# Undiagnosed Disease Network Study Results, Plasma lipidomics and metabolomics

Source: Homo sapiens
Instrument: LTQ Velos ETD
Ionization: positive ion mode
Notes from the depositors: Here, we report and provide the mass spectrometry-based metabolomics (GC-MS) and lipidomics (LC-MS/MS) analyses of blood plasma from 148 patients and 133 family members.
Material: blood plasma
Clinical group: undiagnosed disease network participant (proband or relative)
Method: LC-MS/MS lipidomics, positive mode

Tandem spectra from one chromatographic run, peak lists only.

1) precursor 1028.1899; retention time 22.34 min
mz 819.003 intensity 2
mz 906.143 intensity 5
mz 906.945 intensity 23
mz 994.925 intensity 100
mz 1010.927 intensity 14

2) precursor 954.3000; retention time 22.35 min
mz 163.060 intensity 4
mz 207.068 intensity 4
mz 223.063 intensity 3
mz 237.079 intensity 100
mz 238.080 intensity 23
mz 239.075 intensity 20
mz 311.098 intensity 6

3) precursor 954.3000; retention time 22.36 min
mz 237.040 intensity 15
mz 238.044 intensity 4
mz 239.093 intensity 4
mz 311.101 intensity 2
mz 682.273 intensity 3
mz 683.110 intensity 4
mz 903.133 intensity 2
mz 904.326 intensity 16
mz 905.134 intensity 100

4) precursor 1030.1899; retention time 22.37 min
mz 821.046 intensity 2
mz 835.116 intensity 2
mz 907.159 intensity 4
mz 908.155 intensity 7
mz 909.054 intensity 21
mz 996.982 intensity 100
mz 997.654 intensity 3
mz 1013.128 intensity 14

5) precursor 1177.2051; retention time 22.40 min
mz 818.957 intensity 3
mz 893.038 intensity 3
mz 952.016 intensity 3
mz 952.807 intensity 5
mz 965.195 intensity 2
mz 966.808 intensity 23
mz 980.871 intensity 2
mz 1040.252 intensity 8
mz 1040.947 intensity 44
mz 1054.031 intensity 4
mz 1054.979 intensity 23
mz 1070.023 intensity 4
mz 1071.305 intensity 4
mz 1127.941 intensity 6
mz 1128.946 intensity 66
mz 1141.987 intensity 16
mz 1143.015 intensity 100
mz 1145.004 intensity 12
mz 1160.901 intensity 34

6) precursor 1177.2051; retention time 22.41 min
mz 742.895 intensity 3
mz 816.914 intensity 2
mz 817.977 intensity 4
mz 951.008 intensity 2
mz 951.929 intensity 7
mz 964.965 intensity 3
mz 965.850 intensity 11
mz 1038.964 intensity 6
mz 1039.863 intensity 50
mz 1053.333 intensity 5
mz 1054.023 intensity 17
mz 1070.015 intensity 4
mz 1127.811 intensity 66
mz 1141.964 intensity 100
mz 1142.804 intensity 4
mz 1143.978 intensity 16
mz 1159.891 intensity 38

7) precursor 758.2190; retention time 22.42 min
mz 147.066 intensity 26
mz 149.045 intensity 43
mz 167.055 intensity 3
mz 184.073 intensity 2
mz 207.032 intensity 12
mz 221.084 intensity 44
mz 223.064 intensity 3
mz 225.043 intensity 18
mz 239.095 intensity 10
mz 266.999 intensity 8
mz 281.051 intensity 100
mz 285.010 intensity 8
mz 295.103 intensity 3
mz 299.061 intensity 45
mz 326.966 intensity 13
mz 341.018 intensity 72
mz 344.976 intensity 10
mz 355.070 intensity 40
mz 359.028 intensity 33
mz 400.984 intensity 5
mz 415.036 intensity 50
mz 429.088 intensity 16
mz 460.952 intensity 2
mz 475.003 intensity 6
mz 503.107 intensity 4

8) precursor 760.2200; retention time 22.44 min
mz 147.065 intensity 37
mz 149.045 intensity 66
mz 150.044 intensity 8
mz 151.041 intensity 8
mz 184.073 intensity 11
mz 207.032 intensity 15
mz 221.084 intensity 55
mz 222.085 intensity 14
mz 223.080 intensity 15
mz 225.042 intensity 21
mz 239.095 intensity 11
mz 266.999 intensity 8
mz 281.051 intensity 100
mz 282.051 intensity 38
mz 283.048 intensity 47
mz 285.009 intensity 8
mz 299.061 intensity 44
mz 300.062 intensity 19
mz 301.059 intensity 18
mz 326.965 intensity 11
mz 328.963 intensity 9
mz 341.017 intensity 60
mz 342.018 intensity 31
mz 343.015 intensity 47
mz 355.069 intensity 32
mz 356.069 intensity 17
mz 357.067 intensity 26
mz 359.028 intensity 27
mz 360.028 intensity 13
mz 361.025 intensity 22
mz 415.035 intensity 28
mz 416.037 intensity 21
mz 417.034 intensity 43
mz 429.088 intensity 9
mz 430.088 intensity 8
mz 431.086 intensity 13

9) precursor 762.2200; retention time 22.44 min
mz 147.065 intensity 42
mz 149.045 intensity 69
mz 149.062 intensity 15
mz 150.043 intensity 14
mz 151.041 intensity 27
mz 184.073 intensity 46
mz 207.032 intensity 14
mz 221.084 intensity 55
mz 222.085 intensity 21
mz 223.080 intensity 35
mz 225.043 intensity 22
mz 281.051 intensity 81
mz 282.051 intensity 54
mz 283.048 intensity 100
mz 284.048 intensity 30
mz 285.045 intensity 14
mz 299.061 intensity 35
mz 300.062 intensity 22
mz 301.058 intensity 43
mz 341.017 intensity 40
mz 342.018 intensity 36
mz 343.015 intensity 79
mz 344.015 intensity 29
mz 345.012 intensity 24
mz 355.069 intensity 17
mz 356.070 intensity 19
mz 357.067 intensity 46
mz 358.067 intensity 18
mz 359.034 intensity 19
mz 361.026 intensity 38
mz 416.037 intensity 17
mz 417.034 intensity 59
mz 418.034 intensity 25
mz 419.032 intensity 33
mz 431.085 intensity 18
mz 638.585 intensity 36

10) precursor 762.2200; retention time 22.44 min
mz 184.017 intensity 5
mz 221.041 intensity 4
mz 280.993 intensity 69
mz 282.016 intensity 49
mz 282.993 intensity 100
mz 283.984 intensity 32
mz 284.979 intensity 20
mz 298.890 intensity 9
mz 299.978 intensity 5
mz 300.989 intensity 13
mz 302.021 intensity 5
mz 341.009 intensity 8
mz 341.967 intensity 8
mz 342.986 intensity 19
mz 343.975 intensity 9
mz 344.916 intensity 5
mz 355.055 intensity 5
mz 356.098 intensity 8
mz 357.079 intensity 18
mz 358.022 intensity 6
mz 359.070 intensity 5
mz 417.078 intensity 9
mz 418.052 intensity 6
mz 418.935 intensity 5
mz 429.003 intensity 15
mz 430.037 intensity 19
mz 431.013 intensity 49
mz 432.006 intensity 30
mz 433.005 intensity 31
mz 503.056 intensity 11
mz 504.091 intensity 21
mz 505.042 intensity 74
mz 506.021 intensity 56
mz 507.018 intensity 75
mz 638.521 intensity 25
mz 744.893 intensity 5

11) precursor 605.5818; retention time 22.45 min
mz 299.190 intensity 81
mz 300.294 intensity 4
mz 345.294 intensity 5
mz 346.290 intensity 79
mz 569.621 intensity 7
mz 570.480 intensity 90
mz 587.515 intensity 8
mz 588.459 intensity 100

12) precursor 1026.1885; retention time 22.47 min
mz 125.100 intensity 5
mz 131.931 intensity 5
mz 132.925 intensity 4
mz 147.065 intensity 26
mz 149.044 intensity 55
mz 164.891 intensity 5
mz 207.031 intensity 11
mz 221.084 intensity 43
mz 225.041 intensity 10
mz 239.093 intensity 9
mz 278.340 intensity 5
mz 281.051 intensity 17
mz 326.966 intensity 7
mz 333.778 intensity 4
mz 341.017 intensity 11
mz 344.974 intensity 7
mz 355.072 intensity 6
mz 400.984 intensity 22
mz 460.950 intensity 24
mz 465.029 intensity 5
mz 475.006 intensity 10
mz 521.052 intensity 4
mz 529.684 intensity 4
mz 534.971 intensity 30
mz 560.455 intensity 4
mz 594.936 intensity 37
mz 608.986 intensity 14
mz 654.902 intensity 34
mz 668.952 intensity 14
mz 669.659 intensity 5
mz 693.141 intensity 4
mz 728.922 intensity 100
mz 742.976 intensity 25
mz 816.987 intensity 7
mz 907.048 intensity 4
mz 949.661 intensity 4

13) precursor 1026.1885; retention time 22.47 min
mz 816.938 intensity 4
mz 831.006 intensity 5
mz 904.992 intensity 41
mz 919.096 intensity 2
mz 992.457 intensity 18
mz 993.083 intensity 100
mz 1008.311 intensity 2
mz 1009.069 intensity 15

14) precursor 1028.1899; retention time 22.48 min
mz 818.809 intensity 3
mz 906.067 intensity 4
mz 906.908 intensity 27
mz 920.983 intensity 3
mz 994.902 intensity 100
mz 1010.952 intensity 15

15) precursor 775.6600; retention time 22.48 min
mz 184.024 intensity 100
mz 185.021 intensity 20
mz 186.022 intensity 6
mz 756.606 intensity 4
mz 757.577 intensity 10

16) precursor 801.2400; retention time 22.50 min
mz 183.986 intensity 100
mz 184.994 intensity 15
mz 186.044 intensity 3
mz 782.624 intensity 13
mz 783.626 intensity 4

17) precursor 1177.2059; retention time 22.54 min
mz 878.990 intensity 4
mz 952.883 intensity 7
mz 965.931 intensity 2
mz 967.039 intensity 13
mz 1039.826 intensity 10
mz 1040.974 intensity 32
mz 1052.835 intensity 4
mz 1054.449 intensity 2
mz 1055.074 intensity 14
mz 1068.954 intensity 2
mz 1070.793 intensity 7
mz 1128.083 intensity 9
mz 1128.994 intensity 29
mz 1142.881 intensity 100
mz 1144.944 intensity 11
mz 1161.140 intensity 3

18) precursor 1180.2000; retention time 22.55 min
mz 793.317 intensity 3
mz 794.269 intensity 8
mz 819.032 intensity 3
mz 879.995 intensity 5
mz 953.089 intensity 3
mz 954.816 intensity 7
mz 968.124 intensity 2
mz 969.101 intensity 8
mz 1041.157 intensity 4
mz 1042.005 intensity 8
mz 1042.924 intensity 30
mz 1055.948 intensity 3
mz 1057.069 intensity 10
mz 1071.192 intensity 2
mz 1072.053 intensity 5
mz 1072.859 intensity 4
mz 1131.032 intensity 38
mz 1144.979 intensity 100
mz 1146.979 intensity 5
mz 1163.029 intensity 6

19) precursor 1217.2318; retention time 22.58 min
mz 280.963 intensity 2
mz 510.944 intensity 6
mz 598.788 intensity 6
mz 600.797 intensity 3
mz 616.523 intensity 8
mz 748.114 intensity 4
mz 774.535 intensity 4
mz 785.012 intensity 5
mz 789.669 intensity 3
mz 796.655 intensity 7
mz 806.263 intensity 23
mz 813.713 intensity 4
mz 818.567 intensity 99
mz 819.278 intensity 100
mz 831.711 intensity 4
mz 910.068 intensity 5
mz 961.469 intensity 12
mz 962.633 intensity 5
mz 1030.975 intensity 2
mz 1041.840 intensity 6
mz 1042.519 intensity 4
mz 1126.019 intensity 9
mz 1177.514 intensity 2
mz 1188.845 intensity 3

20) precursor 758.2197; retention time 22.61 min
mz 147.065 intensity 27
mz 149.044 intensity 46
mz 167.055 intensity 3
mz 184.073 intensity 5
mz 207.032 intensity 15
mz 221.084 intensity 45
mz 223.064 intensity 4
mz 225.042 intensity 21
mz 239.095 intensity 9
mz 266.999 intensity 9
mz 281.051 intensity 100
mz 285.009 intensity 8
mz 295.104 intensity 3
mz 299.061 intensity 43
mz 324.985 intensity 2
mz 326.965 intensity 15
mz 341.017 intensity 72
mz 344.975 intensity 12
mz 355.069 intensity 38
mz 359.028 intensity 34
mz 400.984 intensity 6
mz 415.036 intensity 44
mz 429.088 intensity 13
mz 460.953 intensity 2
mz 475.002 intensity 6
mz 503.107 intensity 2

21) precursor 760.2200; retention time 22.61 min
mz 147.065 intensity 40
mz 149.044 intensity 69
mz 150.045 intensity 7
mz 151.041 intensity 9
mz 184.073 intensity 65
mz 207.032 intensity 14
mz 221.084 intensity 56
mz 222.085 intensity 13
mz 223.081 intensity 13
mz 225.043 intensity 24
mz 239.094 intensity 10
mz 281.050 intensity 100
mz 282.051 intensity 36
mz 283.048 intensity 46
mz 299.060 intensity 47
mz 300.061 intensity 20
mz 301.058 intensity 23
mz 326.967 intensity 10
mz 328.964 intensity 7
mz 341.017 intensity 58
mz 342.018 intensity 26
mz 343.015 intensity 52
mz 344.975 intensity 10
mz 355.069 intensity 32
mz 356.071 intensity 17
mz 357.066 intensity 26
mz 359.028 intensity 25
mz 360.028 intensity 17
mz 361.024 intensity 20
mz 415.035 intensity 36
mz 416.034 intensity 23
mz 417.033 intensity 38
mz 429.086 intensity 11
mz 430.090 intensity 8
mz 431.084 intensity 15
mz 477.001 intensity 7

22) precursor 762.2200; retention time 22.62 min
mz 146.981 intensity 16
mz 147.065 intensity 15
mz 149.045 intensity 22
mz 149.062 intensity 7
mz 150.043 intensity 6
mz 151.041 intensity 9
mz 184.073 intensity 40
mz 207.031 intensity 6
mz 221.084 intensity 15
mz 222.085 intensity 9
mz 223.079 intensity 9
mz 225.043 intensity 7
mz 227.038 intensity 6
mz 281.051 intensity 25
mz 282.051 intensity 18
mz 283.047 intensity 29
mz 284.048 intensity 9
mz 285.044 intensity 5
mz 299.061 intensity 12
mz 300.063 intensity 8
mz 301.058 intensity 11
mz 341.017 intensity 12
mz 342.018 intensity 9
mz 343.014 intensity 30
mz 344.015 intensity 13
mz 345.011 intensity 8
mz 355.070 intensity 5
mz 356.070 intensity 7
mz 357.067 intensity 11
mz 359.032 intensity 6
mz 361.025 intensity 10
mz 416.036 intensity 7
mz 417.032 intensity 19
mz 418.033 intensity 7
mz 419.033 intensity 9
mz 638.584 intensity 100

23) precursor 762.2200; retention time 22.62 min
mz 184.139 intensity 5
mz 281.046 intensity 15
mz 282.081 intensity 11
mz 283.073 intensity 23
mz 284.148 intensity 8
mz 285.189 intensity 5
mz 301.049 intensity 3
mz 343.136 intensity 6
mz 355.201 intensity 2
mz 357.222 intensity 4
mz 358.238 intensity 3
mz 429.036 intensity 3
mz 430.053 intensity 5
mz 431.105 intensity 13
mz 432.207 intensity 7
mz 433.108 intensity 8
mz 503.035 intensity 3
mz 504.186 intensity 7
mz 505.102 intensity 20
mz 506.125 intensity 13
mz 507.066 intensity 24
mz 638.590 intensity 100

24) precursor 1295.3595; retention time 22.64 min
mz 266.015 intensity 6
mz 281.122 intensity 2
mz 283.022 intensity 4
mz 299.014 intensity 11
mz 341.116 intensity 15
mz 342.239 intensity 11
mz 355.071 intensity 42
mz 356.134 intensity 16
mz 371.230 intensity 5
mz 416.990 intensity 2
mz 429.203 intensity 15
mz 430.116 intensity 16
mz 446.215 intensity 5
mz 504.203 intensity 4
mz 505.170 intensity 6
mz 725.510 intensity 5
mz 1021.188 intensity 4
mz 1243.704 intensity 4
mz 1245.280 intensity 5
mz 1259.828 intensity 34
mz 1261.150 intensity 100

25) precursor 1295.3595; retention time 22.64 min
mz 267.096 intensity 4
mz 280.946 intensity 5
mz 284.969 intensity 2
mz 325.127 intensity 3
mz 341.088 intensity 15
mz 342.025 intensity 3
mz 355.005 intensity 36
mz 371.172 intensity 7
mz 414.925 intensity 3
mz 429.102 intensity 26
mz 430.126 intensity 9
mz 445.069 intensity 7
mz 446.325 intensity 3
mz 503.069 intensity 12
mz 504.042 intensity 8
mz 519.878 intensity 3
mz 868.934 intensity 3
mz 870.134 intensity 4
mz 948.016 intensity 3
mz 1238.697 intensity 4
mz 1244.326 intensity 5
mz 1257.864 intensity 3
mz 1260.119 intensity 100

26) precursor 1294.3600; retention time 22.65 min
mz 265.015 intensity 7
mz 266.978 intensity 2
mz 280.978 intensity 9
mz 299.050 intensity 4
mz 325.039 intensity 16
mz 327.011 intensity 4
mz 340.968 intensity 30
mz 354.999 intensity 87
mz 358.993 intensity 3
mz 371.063 intensity 27
mz 429.060 intensity 65
mz 445.139 intensity 8
mz 503.146 intensity 30
mz 519.130 intensity 4
mz 575.883 intensity 3
mz 576.968 intensity 4
mz 725.027 intensity 10
mz 799.195 intensity 6
mz 869.278 intensity 9
mz 870.136 intensity 6
mz 946.555 intensity 3
mz 1241.120 intensity 2
mz 1243.042 intensity 9
mz 1258.552 intensity 44
mz 1259.201 intensity 100

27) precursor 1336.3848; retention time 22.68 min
mz 687.312 intensity 47
mz 971.501 intensity 24
mz 1247.006 intensity 92
mz 1247.758 intensity 100

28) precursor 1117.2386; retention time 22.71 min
mz 263.253 intensity 3
mz 281.105 intensity 4
mz 294.793 intensity 3
mz 355.128 intensity 3
mz 490.981 intensity 3
mz 600.716 intensity 3
mz 611.037 intensity 3
mz 612.687 intensity 12
mz 613.666 intensity 23
mz 614.569 intensity 3
mz 630.693 intensity 10
mz 631.709 intensity 26
mz 632.639 intensity 3
mz 793.756 intensity 3
mz 832.722 intensity 4
mz 893.153 intensity 7
mz 906.313 intensity 13
mz 907.082 intensity 33
mz 954.672 intensity 7
mz 955.702 intensity 14
mz 957.001 intensity 4
mz 980.475 intensity 3
mz 981.128 intensity 14
mz 993.874 intensity 33
mz 995.123 intensity 100
mz 996.120 intensity 5
mz 997.093 intensity 3
mz 1009.255 intensity 9
mz 1010.382 intensity 26
mz 1011.129 intensity 50
mz 1069.139 intensity 47
mz 1083.157 intensity 26
mz 1085.123 intensity 13
mz 1099.421 intensity 3
mz 1100.420 intensity 16
mz 1101.230 intensity 38

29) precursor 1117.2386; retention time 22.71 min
mz 130.958 intensity 7
mz 164.935 intensity 6
mz 212.920 intensity 6
mz 250.252 intensity 13
mz 262.252 intensity 100
mz 263.256 intensity 13
mz 264.268 intensity 30
mz 280.263 intensity 16
mz 281.757 intensity 6
mz 305.239 intensity 8
mz 316.276 intensity 6
mz 412.154 intensity 6
mz 534.960 intensity 7
mz 689.961 intensity 6
mz 729.905 intensity 7
mz 737.351 intensity 6
mz 748.132 intensity 5
mz 837.725 intensity 7
mz 882.459 intensity 8
mz 1033.579 intensity 6

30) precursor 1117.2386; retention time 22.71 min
mz 262.203 intensity 30
mz 280.299 intensity 2
mz 368.380 intensity 3
mz 612.000 intensity 2
mz 612.618 intensity 25
mz 613.666 intensity 18
mz 614.628 intensity 4
mz 630.497 intensity 48
mz 631.619 intensity 18
mz 684.088 intensity 6
mz 792.651 intensity 8
mz 817.961 intensity 4
mz 891.393 intensity 4
mz 905.077 intensity 6
mz 905.989 intensity 29
mz 920.069 intensity 4
mz 954.670 intensity 16
mz 955.760 intensity 7
mz 979.147 intensity 3
mz 980.069 intensity 18
mz 992.342 intensity 3
mz 993.186 intensity 26
mz 994.017 intensity 100
mz 1009.910 intensity 68
mz 1011.131 intensity 2
mz 1067.985 intensity 41
mz 1082.016 intensity 16
mz 1084.108 intensity 12
mz 1098.843 intensity 6
mz 1100.047 intensity 25
